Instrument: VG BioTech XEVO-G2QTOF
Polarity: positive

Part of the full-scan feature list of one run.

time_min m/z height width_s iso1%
0.35 97.968 1.0e2 4 -
0.62 141.956 4.1e1 2 -
0.82 206.885 1.0e3 2 -
0.82 122.924 1.6e3 2 -
0.94 381.077 2.0e3 6 -
0.96 383.062 5.1e1 2 -
0.97 383.083 2.5e2 6 -
0.99 382.086 1.5e2 6 -
1.12 308.093 9.6e1 3 -
1.12 76.022 3.7e1 3 -
1.13 179.046 6.8e1 7 -
1.37 233.055 5.6e1 3 -
1.38 162.023 2.4e2 3 -
1.38 130.049 5.8e1 5 -
1.39 179.048 3.9e2 4 -
1.39 308.090 3.3e2 4 -
1.40 162.018 1.3e2 2 -
1.41 170.026 4.4e1 3 -
1.41 76.021 1.4e2 2 -
1.41 84.043 6.5e1 3 -
1.42 308.093 3.8e2 3 -
1.54 68.995 1.3e2 7 -
1.76 136.077 1.7e2 5 -
1.78 165.057 1.3e2 4 -
1.78 123.041 6.5e1 3 -
1.81 86.097 5.5e2 2 -
1.85 132.101 1.7e2 6 -
1.93 203.186 4.4e1 2 -
1.97 145.076 1.9e2 2 -
1.97 145.072 7.8e1 2 -
1.99 325.142 1.8e2 2 -
2.13 135.045 9.6e1 6 -
2.13 164.042 6.2e1 4 -
2.14 120.077 5.0e1 3 -
2.16 117.033 1.2e2 5 -
2.17 89.038 1.5e2 1 -
2.17 163.033 1.5e2 5 -
2.28 166.086 3.5e2 4 -
2.28 120.080 2.3e3 3 8
2.29 149.059 5.2e1 2 -
